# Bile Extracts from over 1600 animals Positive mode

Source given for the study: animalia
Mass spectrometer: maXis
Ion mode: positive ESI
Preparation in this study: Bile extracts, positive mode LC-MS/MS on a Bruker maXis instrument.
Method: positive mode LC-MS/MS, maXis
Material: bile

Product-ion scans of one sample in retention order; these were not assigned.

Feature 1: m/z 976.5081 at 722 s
Peak m/z|Relative
158.9702|4
200.9451|4
226.9507|47
227.9587|5
292.9585|3
294.9367|8
298.0121|4
362.8677|4
362.9279|27
430.9102|14
431.9120|5
432.8940|4
498.8969|7
566.8800|4
584.2435|3
584.2969|12
585.3017|5
840.5416|100
841.3824|4
841.5491|46
842.5027|11
843.5468|7

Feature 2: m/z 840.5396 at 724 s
Peak m/z|Relative
158.9650|6
216.9204|2
226.9015|2
226.9524|45
292.9669|2
294.9379|6
298.0225|2
299.0257|2
362.8671|3
362.9296|9
430.9167|7
498.8729|3
498.9082|2
550.9893|2
582.2858|2
584.2964|55
585.1905|2
585.3059|21
586.3044|7
587.3074|3
838.5289|3
840.5374|100

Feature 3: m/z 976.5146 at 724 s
Peak m/z|Relative
158.9642|8
226.9493|40
294.8972|3
294.9339|7
298.0256|2
362.9161|11
430.9069|14
498.8953|6
566.9093|2
584.2329|3
584.2939|13
585.2760|3
585.3028|3
634.8605|2
840.3586|4
840.5410|100
841.2738|2
841.3475|5
841.5387|53
842.5359|23
843.5678|4
844.5827|3

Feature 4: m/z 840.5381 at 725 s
Peak m/z|Relative
158.9620|3
226.9516|24
227.9625|1
270.9866|1
294.8622|1
294.9415|4
298.0189|1
362.9243|8
430.8212|1
430.9077|3
498.8788|2
526.2863|1
584.1030|1
584.2978|49
585.3043|18
586.1613|1
586.2556|2
586.3004|6
587.3085|3
838.4784|1
838.5294|2
840.5418|100

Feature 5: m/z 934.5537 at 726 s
Peak m/z|Relative
226.9514|25
256.9572|8
315.2230|5
362.9166|14
367.2244|5
367.2517|5
430.8906|5
584.3021|12
864.5419|7
866.0345|5
866.3276|7
866.4492|18
866.5440|100
867.4124|5
867.4692|8
867.5610|60
868.5638|24
869.4421|5
869.5173|5
869.5751|6
870.5529|5
896.5834|6

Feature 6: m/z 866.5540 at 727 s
Peak m/z|Relative
158.9712|4
186.9648|4
226.9498|14
270.9831|5
542.1583|5
584.1396|4
584.2994|100
585.1560|5
585.2495|9
585.2990|26
586.2226|5
586.2753|7
794.6149|5
864.4866|5
864.5464|13

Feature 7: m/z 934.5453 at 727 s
Peak m/z|Relative
158.9559|5
226.9573|10
291.2429|4
370.9720|4
388.8407|5
430.7972|4
584.2988|20
585.3002|7
586.2188|8
586.3162|4
840.5316|4
866.2054|4
866.5471|100
867.5564|50
868.4520|6
868.5191|20
868.5735|17
869.4719|4
869.5541|6
870.5664|4
871.4965|4
934.5389|6

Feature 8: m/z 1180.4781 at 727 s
Peak m/z|Relative
226.9501|10
294.9389|7
328.9084|4
566.7833|6
584.3175|5
838.4792|5
839.5164|5
840.5494|100
841.5402|61
842.4143|7
842.5494|34
843.5356|8
866.5338|7
908.5129|10
976.5020|6

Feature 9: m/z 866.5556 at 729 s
Peak m/z|Relative
200.9548|1
226.9551|2
573.4412|1
584.1318|1
584.1759|2
584.2995|47
585.2957|21
586.1804|1
586.2268|1
586.3125|5
587.2833|1
726.5732|1
864.5244|3
866.5533|100

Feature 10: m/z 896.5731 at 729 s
Peak m/z|Relative
134.9912|3
158.9631|4
200.9518|3
216.9254|3
226.9492|4
270.9841|2
294.9318|3
352.8838|3
527.3054|4
568.2993|2
584.2918|7
586.3149|2
600.2982|4
840.5328|13
841.5440|8
842.5388|3
894.5486|3
896.5630|100

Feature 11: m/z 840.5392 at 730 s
Peak m/z|Relative
148.0037|5
226.9536|2
526.2979|11
527.3062|1
544.3068|4
545.3221|1
562.3033|2
582.2937|1
584.1083|1
584.2978|52
585.3018|15
586.3041|5
587.3082|1
719.4952|1
719.5709|1
826.5455|1
838.5308|3
840.5408|100

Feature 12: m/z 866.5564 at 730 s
Peak m/z|Relative
226.9574|1
504.3081|1
526.2994|1
568.2935|1
582.2353|1
582.2869|1
584.1594|2
584.2994|44
585.1294|1
585.2417|3
585.3036|13
586.3026|5
587.3073|1
864.5360|2
866.5564|100

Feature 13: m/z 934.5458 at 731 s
Peak m/z|Relative
226.9498|3
388.8445|2
584.3002|21
585.2980|5
586.3063|3
602.2960|2
841.5458|2
864.5331|2
865.5258|2
866.3391|3
866.4114|6
866.5560|100
867.2218|2
867.4258|5
867.5598|46
868.3640|2
868.5518|26
869.4586|2
869.4945|2
869.5648|7
870.5904|2
934.5377|2

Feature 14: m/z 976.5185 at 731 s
Peak m/z|Relative
226.9478|19
294.9353|8
362.8643|3
362.9034|3
362.9291|8
430.8393|3
430.8905|3
584.2930|16
585.3032|4
838.4503|7
838.5370|14
839.5173|9
840.2825|4
840.3774|4
840.5416|100
841.3986|6
841.5291|44
842.4335|3
842.5282|20
843.5197|4
843.5706|4
912.5638|4

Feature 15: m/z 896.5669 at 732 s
Peak m/z|Relative
158.9669|3
200.9537|2
216.9164|2
226.9495|11
352.8996|2
362.9244|1
430.8765|1
430.9144|2
526.2647|1
527.2864|1
584.2205|2
584.3085|2
585.2957|2
600.2935|4
601.3015|1
602.2966|2
826.5215|4
840.4936|1
840.5464|3
866.5783|1
894.5670|4
896.5726|100

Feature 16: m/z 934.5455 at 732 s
Peak m/z|Relative
158.9653|4
226.9529|12
362.9121|3
362.9359|3
388.8617|2
430.9078|3
584.2988|19
585.3071|7
586.2681|2
586.3127|3
798.4785|2
840.5122|1
864.5350|2
866.3801|6
866.5593|100
867.3261|2
867.3878|5
867.5610|56
868.5535|24
869.5403|8
870.5496|2
896.5565|2

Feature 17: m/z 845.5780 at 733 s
Peak m/z|Relative
148.0045|66
226.9505|12
526.1877|6
526.2947|100
527.3005|27
528.3011|12
544.3074|28
545.3083|14
546.3066|7
562.3201|20
563.3196|16
584.3019|13
585.3084|21
586.2942|13
587.3107|5
719.5684|12
720.5673|6
826.5629|11
827.5736|8
841.5452|36
842.5475|35
843.5517|19

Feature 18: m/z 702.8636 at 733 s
Peak m/z|Relative
158.9636|23
226.9504|100
227.9529|4
294.9378|5
362.9238|12
363.9235|1
430.9075|5

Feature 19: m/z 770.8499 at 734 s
Peak m/z|Relative
158.9635|8
226.9500|100
227.9514|3
228.9584|1
294.9352|10
362.9259|40
363.9257|2
430.9127|28
431.9102|2
498.9015|6
566.8625|3
566.8921|3
634.8828|3
702.8708|2

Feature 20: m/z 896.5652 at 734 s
Peak m/z|Relative
158.9639|11
200.9556|4
216.9210|24
226.9498|70
294.9391|7
352.9068|11
354.8943|15
362.8927|7
362.9251|20
404.9263|4
420.8861|20
422.8754|5
430.9135|15
488.8598|5
498.8671|4
498.9030|6
540.8745|6
556.8555|5
566.9072|5
840.5167|4
894.5454|4
896.5662|100

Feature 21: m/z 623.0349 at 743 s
Peak m/z|Relative
289.9429|10
311.9490|7
331.9573|16
333.9478|6
351.9572|16
353.9585|7
393.9706|24
395.9635|8
413.9737|17
415.9718|16
455.9825|27
457.9825|6
475.9426|7
475.9900|29
477.9920|42
478.9832|6
540.0041|95
541.0048|13
557.9449|6
558.0090|33
559.0212|7
623.0329|100

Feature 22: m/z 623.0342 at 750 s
Peak m/z|Relative
269.9402|5
289.9422|11
290.9291|7
331.9466|13
333.9516|6
351.9596|12
353.9540|6
373.9664|5
393.9684|28
411.9856|5
413.9758|15
415.9730|19
455.9893|24
457.9852|8
475.9933|25
477.9866|42
478.9839|7
540.0052|100
541.0115|11
558.0146|35
559.0179|7
623.0314|97

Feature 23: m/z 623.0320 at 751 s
Peak m/z|Relative
204.9770|5
289.9422|10
290.9267|5
292.9208|5
309.9500|4
331.9537|14
333.9502|4
351.9591|8
353.9539|6
393.9690|26
411.9804|4
413.9755|17
415.9731|15
455.9870|24
457.9871|6
475.9931|27
477.9900|40
478.9890|7
540.0060|100
541.0042|11
558.0167|41
623.0338|95

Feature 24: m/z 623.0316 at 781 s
Peak m/z|Relative
125.9934|6
287.9471|7
289.9438|9
291.9392|7
329.9589|5
331.9497|15
333.9500|5
351.9602|10
353.9562|6
373.9645|5
393.9721|25
395.9612|6
413.9774|17
415.9745|16
455.9877|21
457.9840|8
475.9923|23
477.9890|42
540.0057|100
541.0074|13
558.0144|36
623.0325|89

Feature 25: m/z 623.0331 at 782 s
Peak m/z|Relative
287.9460|5
289.9434|10
290.9235|5
291.9431|5
331.9529|13
333.9498|5
351.9583|8
353.9549|5
373.9658|5
393.9703|24
395.9726|5
413.9761|16
415.9707|15
416.9588|4
455.9870|20
475.9928|22
477.9877|35
540.0065|100
541.0060|12
558.0208|35
559.0225|5
623.0322|92

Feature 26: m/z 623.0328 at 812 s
Peak m/z|Relative
269.9367|4
287.9493|6
289.9421|9
291.9374|6
329.9580|4
331.9546|15
351.9611|8
353.9561|5
373.9632|5
393.9715|26
413.9801|16
415.9713|16
455.9854|19
457.9812|8
475.9921|24
477.9884|37
478.9922|6
540.0058|100
541.0112|10
558.0172|35
559.0204|4
623.0323|91
